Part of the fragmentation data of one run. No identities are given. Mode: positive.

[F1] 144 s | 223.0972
# Peak m/z, norm. int.
84.872, 0.05
85.099, 0.12
113.130, 0.11
120.104, 0.08
139.017, 0.12
141.171, 0.13
141.961, 0.14
159.965, 0.08
160.111, 0.17
160.184, 0.06
163.069, 0.10
163.117, 0.11
164.933, 0.07
170.966, 0.12
179.113, 0.08
180.947, 0.04
181.086, 0.09
183.004, 0.10
188.989, 0.08
195.961, 0.03
200.004, 0.16
200.964, 0.11
204.083, 0.12
205.127, 0.08
207.146, 0.03
211.051, 0.10
213.054, 0.16
216.985, 0.11
223.094, 1.00

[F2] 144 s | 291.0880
# Peak m/z, norm. int.
119.045, 0.28
119.925, 0.44
123.043, 0.35
139.039, 1.00
141.133, 0.26
155.981, 0.48
161.058, 0.38
165.063, 0.46
169.055, 0.23
171.041, 0.46
179.066, 0.36
183.211, 0.25
184.222, 0.26
185.076, 0.29
185.100, 0.34
192.042, 0.08
226.927, 0.11
248.087, 0.23
249.075, 0.28
252.966, 0.26
273.074, 0.38
289.129, 0.46

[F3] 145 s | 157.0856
# Peak m/z, norm. int.
106.996, 0.45
116.978, 0.41
129.061, 0.42
133.977, 0.53
134.033, 0.13
142.980, 0.55
155.044, 0.53
157.084, 1.00

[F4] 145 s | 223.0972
# Peak m/z, norm. int.
94.015, 0.44
97.969, 1.00
101.950, 0.38
114.847, 0.32
141.166, 0.47
141.958, 0.47
157.975, 0.35
160.993, 0.45
167.108, 0.67
176.980, 0.40
180.142, 0.57
183.222, 0.57
184.066, 0.66
188.151, 0.38
189.113, 0.41
198.965, 0.37
199.996, 0.36
205.090, 0.46
207.066, 0.37
207.140, 0.61
211.065, 0.56
214.975, 0.22
223.094, 0.49

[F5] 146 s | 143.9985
# Peak m/z, norm. int.
84.959, 1.00
85.046, 0.19
97.990, 0.26
104.006, 0.39
115.080, 0.40
122.018, 0.38
124.982, 0.36
125.985, 0.29
133.980, 0.66

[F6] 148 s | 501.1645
# Peak m/z, norm. int.
137.064, 0.05
149.017, 0.06
154.094, 0.04
157.081, 0.05
210.046, 0.05
229.071, 0.05
239.096, 0.05
255.823, 0.04
275.078, 0.04
283.162, 0.06
300.168, 0.05
313.118, 0.04
317.093, 0.05
319.132, 0.04
324.004, 0.06
341.233, 0.05
346.147, 0.05
353.852, 0.04
359.112, 0.06
360.251, 0.04
377.981, 0.05
378.836, 0.04
380.134, 0.08
386.062, 0.05
401.941, 0.07
419.158, 0.04
429.076, 0.04
437.309, 0.05
440.291, 0.04
444.847, 0.04
463.044, 0.04
465.126, 0.04
498.150, 0.09
498.663, 0.05
499.164, 0.04
501.157, 1.00

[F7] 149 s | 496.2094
# Peak m/z, norm. int.
115.035, 0.83
133.054, 0.40
135.154, 0.30
137.064, 0.32
181.080, 0.35
185.082, 1.00
197.084, 0.30
211.131, 0.27
227.107, 0.37
235.091, 0.40
253.095, 0.31
263.924, 0.41
267.200, 0.35
268.131, 0.37
280.997, 0.34
281.091, 0.30
282.052, 0.31
282.092, 0.30
296.041, 0.34
297.257, 0.33
298.259, 0.36
303.024, 0.30
311.263, 0.33
311.287, 0.36
330.009, 0.40
347.131, 0.70
411.123, 0.56
430.206, 0.43
435.108, 0.30
441.164, 0.28
445.103, 0.37
453.754, 0.31
455.310, 0.37
493.112, 0.36
493.165, 0.31
494.177, 0.34

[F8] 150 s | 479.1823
# Peak m/z, norm. int.
115.037, 0.40
127.042, 0.38
133.052, 0.53
152.040, 0.45
157.073, 0.41
170.060, 0.47
180.081, 0.45
185.075, 0.68
186.085, 0.43
192.075, 0.54
194.053, 0.46
195.068, 0.36
196.067, 0.38
209.083, 1.00
210.088, 0.52
219.076, 0.45
220.069, 0.35
227.090, 0.84
228.092, 0.39
236.994, 0.37
251.125, 0.46
252.109, 0.45
253.083, 0.41
260.087, 0.42
264.084, 0.39
281.095, 0.62
299.113, 0.51
375.068, 0.47
379.142, 0.39
390.352, 0.44
391.190, 0.41
424.131, 0.40
435.099, 0.36
440.087, 0.40
477.091, 0.40
477.177, 0.46

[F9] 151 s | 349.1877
# Peak m/z, norm. int.
116.874, 0.11
123.886, 0.19
126.063, 0.21
142.858, 0.11
153.055, 0.21
154.038, 0.07
154.065, 0.19
170.056, 0.13
174.137, 0.25
183.082, 0.27
185.081, 1.00
186.086, 0.35
186.230, 0.08
194.056, 0.16
211.065, 0.16
237.025, 0.19
238.107, 0.17
241.031, 0.18
251.108, 0.19
257.094, 0.19
257.116, 0.14
275.112, 0.19
276.109, 0.12
293.113, 0.26
303.111, 0.15
318.025, 0.06
346.395, 0.08

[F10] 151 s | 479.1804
# Peak m/z, norm. int.
91.033, 0.25
153.049, 0.39
166.064, 0.27
167.073, 0.34
176.103, 0.31
177.054, 0.25
178.058, 0.26
181.086, 0.23
182.057, 0.28
184.071, 0.30
185.082, 0.94
194.054, 0.45
195.027, 0.29
195.068, 0.23
204.080, 0.29
205.053, 0.29
208.065, 0.31
209.079, 1.00
210.089, 0.31
221.076, 0.27
227.092, 0.58
227.134, 0.35
235.078, 0.28
251.087, 0.27
251.120, 0.30
253.108, 0.25
261.113, 0.27
263.088, 0.23
276.095, 0.24
283.158, 0.24
299.102, 0.26
311.116, 0.27
354.114, 0.28
411.498, 0.36
421.118, 0.25
433.127, 0.29

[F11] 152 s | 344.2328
# Peak m/z, norm. int.
89.060, 0.13
90.980, 0.12
107.048, 0.15
125.071, 0.12
133.082, 0.15
140.161, 0.13
142.034, 0.14
153.054, 0.24
177.113, 0.14
183.114, 0.13
185.078, 0.39
211.071, 0.15
215.106, 0.13
218.061, 0.16
225.127, 0.15
263.159, 0.09
264.034, 0.16
283.088, 0.10
287.084, 0.10
297.068, 0.10
302.087, 0.11
310.712, 0.13
311.091, 0.12
311.831, 0.13
314.104, 0.20
315.113, 0.13
316.084, 0.11
316.130, 0.13
318.050, 0.15
323.095, 0.11
327.199, 1.00
328.196, 0.21
329.189, 0.12
334.104, 0.17
342.277, 0.10
344.229, 0.23

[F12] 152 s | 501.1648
# Peak m/z, norm. int.
185.081, 0.08
204.055, 0.09
205.056, 0.09
233.077, 0.07
234.957, 0.06
238.961, 0.07
245.046, 0.06
251.112, 0.08
267.100, 0.06
269.040, 0.06
279.081, 0.06
279.131, 0.06
281.148, 0.06
284.227, 0.06
299.153, 0.07
317.081, 0.08
317.107, 0.06
330.132, 0.07
335.013, 0.06
351.056, 0.11
369.134, 0.06
414.161, 0.07
416.857, 0.08
425.029, 0.07
441.289, 0.06
442.866, 0.06
453.081, 0.07
457.132, 0.07
461.984, 0.08
468.138, 0.07
470.973, 0.06
471.107, 0.06
475.208, 0.06
475.706, 0.09
490.955, 0.07
501.159, 1.00

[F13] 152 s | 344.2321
# Peak m/z, norm. int.
85.029, 0.25
89.061, 0.22
133.086, 0.35
146.063, 0.15
153.064, 0.17
163.071, 0.26
175.109, 0.20
177.110, 0.16
185.085, 0.26
207.060, 0.15
211.074, 0.38
221.085, 0.29
221.139, 0.21
221.168, 0.18
222.142, 0.14
223.053, 0.06
223.846, 0.13
253.067, 0.08
259.027, 0.12
259.065, 0.24
265.076, 0.17
289.197, 0.21
293.103, 0.18
310.054, 0.31
324.140, 0.28
325.674, 0.10
326.804, 0.09
327.200, 1.00
327.341, 0.08
327.982, 0.07
328.068, 0.11
328.194, 0.22
329.074, 0.21
329.204, 0.17
342.152, 0.21

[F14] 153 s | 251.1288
# Peak m/z, norm. int.
85.099, 0.12
99.123, 0.16
114.128, 0.11
115.836, 0.12
120.082, 0.14
141.159, 0.14
155.185, 0.14
186.983, 0.13
190.093, 0.15
195.132, 0.17
197.227, 0.17
230.072, 0.14
245.232, 0.04
249.122, 0.13
251.127, 1.00

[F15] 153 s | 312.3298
# Peak m/z, norm. int.
85.099, 1.00
99.116, 0.45
113.132, 0.69
119.084, 0.35
124.043, 0.34
127.148, 0.74
137.066, 0.41
141.160, 0.38
141.176, 0.36
150.029, 0.42
151.029, 0.28
151.049, 0.34
155.179, 0.53
156.190, 0.58
161.056, 0.39
161.097, 0.35
169.200, 0.37
169.982, 0.42
183.206, 0.30
184.052, 0.45
184.214, 0.41
187.105, 0.46
191.197, 0.26
195.024, 0.31
205.047, 0.41
211.244, 0.36
212.158, 0.36
238.230, 0.42
247.996, 0.31
253.290, 0.45
255.023, 0.49
257.148, 0.34
269.070, 0.39
271.178, 0.38
277.002, 0.38
302.056, 0.39

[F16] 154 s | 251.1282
# Peak m/z, norm. int.
85.097, 0.12
99.127, 0.11
111.115, 0.10
116.065, 0.14
141.168, 0.12
142.082, 0.17
162.866, 0.02
163.021, 0.17
164.969, 0.13
178.996, 0.09
190.935, 0.14
197.110, 0.06
210.182, 0.13
211.103, 0.08
216.134, 0.08
216.947, 0.08
220.075, 0.10
225.764, 0.02
226.095, 0.13
228.010, 0.05
235.118, 0.07
236.930, 0.12
238.061, 0.14
251.128, 1.00

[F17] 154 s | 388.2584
# Peak m/z, norm. int.
89.063, 0.32
117.090, 0.21
133.087, 0.36
177.116, 0.31
179.087, 0.30
187.075, 0.21
198.004, 0.23
207.128, 0.27
215.018, 0.29
233.116, 0.28
243.920, 0.38
256.887, 0.22
268.069, 0.32
275.075, 0.22
282.884, 0.25
283.177, 0.31
284.874, 0.28
291.107, 0.36
292.677, 0.42
301.096, 0.25
301.206, 0.31
323.227, 0.20
327.190, 0.25
329.060, 0.19
340.888, 0.22
351.913, 0.25
358.103, 0.32
359.248, 0.19
368.137, 0.27
371.154, 0.23
371.222, 1.00
371.334, 0.09
372.266, 0.26
373.226, 0.24
386.168, 0.25
388.254, 0.81

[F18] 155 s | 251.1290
# Peak m/z, norm. int.
99.116, 0.12
134.054, 0.04
144.087, 0.10
159.003, 0.03
162.937, 0.11
167.039, 0.08
175.067, 0.03
193.063, 0.08
209.203, 0.09
216.924, 0.08
217.117, 0.03
228.951, 0.06
229.065, 0.09
251.125, 1.00

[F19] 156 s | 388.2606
# Peak m/z, norm. int.
89.067, 0.26
91.038, 0.28
133.085, 0.31
135.131, 0.24
146.034, 0.35
179.103, 0.19
190.999, 0.20
193.231, 0.13
206.811, 0.10
207.138, 0.29
219.954, 0.36
275.003, 0.16
282.109, 0.12
283.165, 0.16
284.938, 0.23
295.190, 0.20
301.075, 0.22
327.192, 0.21
333.998, 0.08
351.298, 0.19
368.225, 0.08
370.315, 0.10
370.442, 0.09
371.158, 0.21
371.223, 1.00
371.283, 0.27
371.391, 0.10
371.690, 0.17
372.225, 0.44
372.838, 0.27
373.239, 0.24
374.175, 0.08
386.125, 0.17
386.191, 0.16
386.218, 0.28
388.257, 0.42

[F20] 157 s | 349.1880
# Peak m/z, norm. int.
101.988, 0.10
112.087, 0.11
151.093, 0.11
153.059, 0.11
164.084, 0.11
165.081, 0.10
187.097, 0.04
189.066, 0.10
195.110, 0.07
211.075, 0.10
212.970, 0.08
213.075, 0.11
213.877, 0.01
227.179, 0.10
239.068, 0.05
256.075, 0.11
256.100, 0.10
259.100, 0.04
259.164, 0.06
275.118, 0.10
298.115, 0.09
301.033, 0.09
303.142, 0.07
305.080, 0.08
329.139, 0.08
329.171, 0.07
331.217, 0.06
331.274, 0.07
331.303, 0.08
333.297, 0.09
335.075, 0.04
344.377, 0.05
347.121, 0.09
347.184, 0.12
347.290, 0.10
349.184, 1.00

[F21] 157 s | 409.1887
# Peak m/z, norm. int.
103.080, 0.38
110.109, 0.62
140.984, 0.10
169.127, 0.44
177.843, 0.44
182.802, 0.19
183.042, 0.51
204.777, 0.49
213.981, 0.49
220.978, 0.27
221.011, 0.61
255.188, 0.56
264.875, 0.15
275.901, 0.44
278.162, 0.48
297.878, 0.22
299.098, 0.48
309.214, 0.53
310.902, 0.44
333.174, 0.18
336.219, 0.34
341.233, 0.53
349.180, 0.44
361.925, 0.56
406.968, 0.58
407.190, 1.00
407.329, 0.36
407.474, 0.16

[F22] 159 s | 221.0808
# Peak m/z, norm. int.
84.956, 0.14
105.025, 0.77
123.075, 0.71
131.980, 0.96
143.817, 0.39
143.989, 0.71
158.047, 0.86
161.122, 0.57
163.193, 0.38
164.086, 0.79
178.994, 0.39
180.949, 0.48
181.988, 0.84
187.021, 1.00
188.086, 0.61
189.137, 0.89
193.029, 0.64
198.138, 0.91
199.917, 0.68
199.995, 0.70
203.067, 0.77
216.965, 0.68

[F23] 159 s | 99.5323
# Peak m/z, norm. int.
79.018, 0.48
88.023, 1.00
97.938, 0.21

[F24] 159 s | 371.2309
# Peak m/z, norm. int.
89.060, 0.92
119.088, 0.33
130.050, 0.27
133.087, 0.50
177.109, 0.74
177.141, 0.38
180.073, 0.45
196.981, 0.40
201.122, 0.24
207.137, 0.31
221.126, 0.31
229.119, 0.31
232.094, 0.28
237.120, 0.27
239.031, 0.28
239.939, 0.43
244.001, 0.26
263.052, 0.20
265.082, 0.23
278.101, 0.23
285.012, 0.32
303.166, 0.28
309.196, 0.33
313.164, 0.24
315.886, 0.28
327.206, 0.27
329.142, 0.32
329.926, 0.37
333.224, 0.28
336.872, 0.25
346.240, 0.26
353.153, 0.28
355.211, 0.38
369.123, 0.28
369.287, 0.26
371.226, 1.00

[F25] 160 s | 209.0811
# Peak m/z, norm. int.
85.101, 0.30
125.985, 0.36
143.998, 0.34
149.938, 0.25
157.997, 0.15
162.959, 0.35
165.032, 0.17
167.021, 0.22
168.913, 0.16
173.132, 0.27
186.955, 0.33
187.086, 0.43
207.117, 0.37
209.082, 1.00

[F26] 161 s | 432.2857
# Peak m/z, norm. int.
89.060, 0.60
133.083, 0.18
175.041, 0.25
177.112, 0.10
184.071, 0.16
194.169, 0.13
207.094, 0.21
216.014, 0.23
216.069, 0.12
219.099, 0.19
221.114, 0.13
235.030, 0.12
237.000, 0.12
249.144, 0.12
265.179, 0.23
268.219, 0.15
269.200, 0.09
283.178, 0.15
286.097, 0.15
301.341, 0.07
305.695, 0.17
314.164, 0.12
335.111, 0.17
349.177, 0.17
356.310, 0.17
371.223, 0.22
372.166, 0.19
383.881, 0.18
386.985, 0.10
408.313, 0.10
413.150, 0.13
415.250, 1.00
416.257, 0.28
417.271, 0.12
429.188, 0.19
429.876, 0.10

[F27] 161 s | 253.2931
# Peak m/z, norm. int.
99.117, 0.59
110.071, 0.82
122.023, 0.29
127.018, 0.58
127.146, 0.62
156.182, 0.79
169.202, 0.59
201.128, 0.61
210.941, 0.33
213.139, 0.73
213.917, 0.85
217.941, 0.76
222.056, 0.18
223.080, 1.00
224.087, 0.55
225.994, 0.59
227.053, 0.79
228.079, 0.67
228.118, 0.21
229.119, 0.47
230.059, 0.67
237.110, 0.23
245.148, 0.56
245.310, 0.18
250.014, 0.23
251.125, 0.68

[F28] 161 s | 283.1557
# Peak m/z, norm. int.
85.029, 0.50
85.103, 0.33
99.117, 0.30
111.112, 0.32
113.132, 0.28
127.031, 0.40
135.110, 0.37
142.184, 0.20
155.180, 0.33
169.189, 0.35
200.069, 0.24
200.122, 0.45
203.169, 0.28
204.037, 0.42
207.097, 0.37
209.125, 0.41
211.102, 0.42
225.107, 0.23
225.256, 0.38
227.071, 0.42
229.207, 0.51
233.025, 0.49
247.132, 0.39
249.147, 0.26
251.090, 1.00
252.254, 0.14
259.084, 0.46
260.097, 0.43
265.137, 0.34
265.254, 0.27
267.012, 0.22
268.066, 0.38
281.138, 0.48
281.251, 0.35

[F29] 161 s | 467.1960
# Peak m/z, norm. int.
101.060, 0.12
187.075, 0.09
204.103, 0.09
206.982, 0.09
209.223, 0.07
230.062, 0.10
230.908, 0.03
233.073, 0.07
239.031, 0.11
245.092, 0.13
257.030, 0.06
269.131, 0.10
271.050, 0.09
279.127, 0.06
281.124, 0.10
283.975, 0.08
295.121, 0.09
302.893, 0.05
321.011, 0.09
348.983, 0.04
399.652, 0.10
405.185, 0.06
409.125, 0.06
411.248, 0.07
431.081, 0.05
434.345, 0.08
437.188, 0.07
445.787, 0.09
449.173, 0.06
463.545, 0.07
465.165, 0.09
465.199, 0.05
467.189, 1.00

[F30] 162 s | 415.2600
# Peak m/z, norm. int.
89.059, 1.00
96.013, 0.42
99.043, 0.59
133.085, 0.65
134.079, 0.33
145.065, 0.34
146.104, 0.34
155.073, 0.41
177.109, 0.31
178.109, 0.51
191.865, 0.27
220.060, 0.26
221.144, 0.63
229.095, 0.56
229.140, 0.35
233.076, 0.38
243.076, 0.45
253.069, 0.47
254.873, 0.49
257.072, 0.46
263.062, 0.56
269.027, 0.26
287.003, 0.38
313.199, 0.43
338.147, 0.44
343.175, 0.44
356.870, 0.48
363.247, 0.31
365.205, 0.39
367.119, 0.50
370.101, 0.25
371.250, 0.55
376.085, 0.50
394.157, 0.55
395.386, 0.30
413.170, 0.40

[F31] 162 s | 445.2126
# Peak m/z, norm. int.
93.069, 0.12
95.049, 0.11
135.080, 0.14
140.055, 0.16
149.097, 0.13
151.071, 0.12
152.079, 0.11
159.083, 0.14
161.097, 0.17
161.127, 0.13
163.079, 0.15
167.178, 0.13
173.133, 0.23
175.074, 0.14
175.084, 0.19
187.124, 0.11
188.034, 0.16
193.082, 0.24
199.120, 0.14
211.103, 0.12
228.055, 0.15
233.153, 0.11
239.899, 0.12
247.131, 0.29
248.137, 0.13
261.874, 0.14
265.145, 1.00
266.147, 0.23
267.146, 0.15
277.028, 0.14
287.064, 0.14
323.174, 0.13
409.190, 0.12
421.196, 0.17
422.127, 0.18
443.712, 0.11

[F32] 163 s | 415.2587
# Peak m/z, norm. int.
85.028, 0.46
89.059, 0.87
90.058, 0.31
103.039, 0.27
108.075, 0.39
109.099, 0.36
112.855, 0.30
133.054, 0.30
133.087, 1.00
171.007, 0.40
171.072, 0.42
177.115, 0.34
181.091, 0.31
208.051, 0.32
221.139, 0.34
226.999, 0.33
238.905, 0.30
239.096, 0.27
254.131, 0.31
255.010, 0.25
256.068, 0.26
265.157, 0.27
279.124, 0.24
281.001, 0.26
301.134, 0.41
309.130, 0.39
313.090, 0.56
331.173, 0.35
342.384, 0.31
349.099, 0.27
352.070, 0.29
353.104, 0.38
382.180, 0.34
405.954, 0.30
413.097, 0.27
413.167, 0.26

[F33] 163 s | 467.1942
# Peak m/z, norm. int.
130.091, 0.17
164.058, 0.26
168.071, 0.24
169.047, 0.24
257.094, 0.13
273.094, 0.15
279.929, 0.10
283.001, 0.10
295.251, 0.20
319.271, 0.18
365.897, 0.10
374.976, 0.24
391.131, 0.21
398.036, 0.27
406.997, 0.13
407.193, 0.16
416.487, 0.06
428.517, 0.06
441.001, 0.28
447.267, 0.20
449.077, 0.20
462.920, 0.08
467.190, 1.00

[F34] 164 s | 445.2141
# Peak m/z, norm. int.
109.020, 0.33
109.103, 0.30
111.045, 0.56
123.080, 0.47
128.060, 0.44
133.065, 0.37
159.088, 0.58
160.109, 0.33
163.076, 0.38
169.096, 0.32
172.080, 0.50
175.071, 0.42
187.113, 0.56
194.081, 0.35
217.122, 0.40
219.138, 0.44
229.125, 0.38
232.142, 0.31
234.832, 0.33
235.142, 0.34
243.138, 0.41
247.128, 0.54
248.137, 0.32
265.141, 1.00
266.141, 0.73
267.142, 0.36
268.141, 0.38
281.101, 0.33
284.103, 0.57
291.196, 0.32
301.096, 0.36
356.220, 0.37
421.098, 0.56
429.097, 0.40
429.241, 0.32
445.208, 0.37

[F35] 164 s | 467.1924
# Peak m/z, norm. int.
111.125, 0.23
156.026, 0.38
183.058, 0.19
183.163, 0.20
214.934, 0.26
221.073, 0.23
223.112, 0.21
265.111, 0.24
265.137, 0.23
268.160, 0.32
270.059, 0.38
280.008, 0.24
293.014, 0.25
295.197, 0.23
309.119, 0.38
312.837, 0.36
319.825, 0.05
321.674, 0.35
323.066, 0.35
326.076, 0.13
370.962, 0.33
385.160, 0.27
385.215, 0.28
389.120, 0.31
407.257, 0.32
409.085, 0.22
427.138, 0.34
430.152, 0.24
436.386, 0.22
450.219, 0.35
451.989, 0.05
465.195, 0.35
467.190, 1.00

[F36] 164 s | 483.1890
# Peak m/z, norm. int.
125.987, 0.18
135.113, 0.14
140.072, 0.09
153.128, 0.18
159.114, 0.17
185.024, 0.14
203.073, 0.20
209.113, 0.14
229.035, 0.19
251.128, 0.12
265.085, 0.19
277.936, 0.16
281.041, 0.10
281.137, 0.12
282.095, 0.23
283.162, 0.16
287.063, 0.10
307.036, 0.15
313.093, 0.11
315.123, 0.26
316.123, 0.13
321.078, 0.18
338.264, 0.15
351.134, 0.12
392.962, 0.10
417.116, 0.12
418.177, 0.12
426.087, 0.16
451.161, 0.11
461.163, 0.12
468.142, 0.11
469.257, 0.12
479.269, 0.16
481.213, 0.09
481.254, 0.14
483.186, 1.00

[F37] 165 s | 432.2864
# Peak m/z, norm. int.
89.061, 0.19
90.058, 0.07
107.087, 0.07
115.986, 0.06
133.086, 0.29
133.105, 0.10
134.091, 0.09
177.108, 0.14
178.114, 0.08
180.131, 0.06
221.139, 0.13
234.198, 0.08
263.117, 0.09
265.157, 0.07
303.086, 0.06
303.110, 0.06
305.094, 0.06
308.885, 0.08
309.189, 0.08
310.207, 0.08
319.903, 0.08
331.930, 0.06
353.217, 0.09
355.200, 0.08
358.106, 0.07
367.100, 0.06
372.238, 0.06
388.888, 0.07
397.235, 0.13
411.284, 0.06
415.253, 1.00
415.347, 0.10
416.056, 0.07
416.252, 0.16
417.258, 0.15
432.282, 0.81

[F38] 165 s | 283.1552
# Peak m/z, norm. int.
85.100, 0.58
99.114, 0.49
115.075, 0.56
120.041, 0.39
121.102, 0.56
139.153, 0.35
145.189, 0.33
147.122, 0.38
155.177, 1.00
163.033, 0.43
163.150, 0.43
173.094, 0.63
173.151, 0.40
186.121, 0.73
213.121, 0.44
218.041, 0.42
223.106, 0.75
223.130, 0.42
225.267, 0.52
226.894, 0.25
242.075, 0.44
243.144, 0.26
247.092, 0.57
247.229, 0.44
249.102, 0.34
251.087, 0.85
260.103, 0.69
262.904, 0.37
263.014, 0.20
265.104, 0.46
265.144, 0.76
268.274, 0.37
281.139, 0.80

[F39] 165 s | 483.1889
# Peak m/z, norm. int.
127.033, 0.12
153.128, 0.13
163.030, 0.11
183.085, 0.08
200.128, 0.08
255.057, 0.12
275.068, 0.11
281.134, 0.08
313.195, 0.08
317.135, 0.11
323.216, 0.07
332.803, 0.11
341.247, 0.12
369.107, 0.09
387.121, 0.11
388.900, 0.11
389.025, 0.08
401.152, 0.07
419.169, 0.08
420.172, 0.11
421.216, 0.09
422.171, 0.11
428.936, 0.07
435.219, 0.14
436.178, 0.07
436.307, 0.07
437.075, 0.15
438.220, 0.09
449.076, 0.10
465.104, 0.08
467.217, 0.11
471.339, 0.09
480.166, 0.11
481.177, 0.12
481.254, 0.13
483.185, 1.00

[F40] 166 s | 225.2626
# Peak m/z, norm. int.
84.960, 0.40
97.970, 0.37
113.132, 0.54
121.093, 0.48
127.076, 0.37
139.073, 0.44
141.959, 0.62
142.977, 0.42
143.992, 0.51
144.044, 0.50
144.101, 0.29
147.038, 0.38
149.061, 0.56
161.066, 0.67
161.099, 0.69
163.033, 0.57
165.066, 0.73
167.098, 0.43
167.118, 0.39
180.997, 0.49
183.074, 0.54
184.962, 0.58
185.016, 0.32
189.036, 0.50
194.070, 0.64
201.035, 0.50
202.028, 1.00
204.154, 0.46
205.098, 0.57
207.108, 0.44
209.085, 0.54
209.159, 0.52

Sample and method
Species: Homo sapiens
Instrument: maXis
Study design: Skin molecules were traced from volunteers' hands and from their mobile phones by swab sampling and MS/MS. The study asks whether molecular traces on objects reflect the owner.
Extract: ethanol-water (1:1)
Material: swab of mobile phone surface
Method: C18 reverse phase, ESI positive, maXis
Title: Trace detection of skin molecules on objects Volunteers 12-39 MS/MS Data
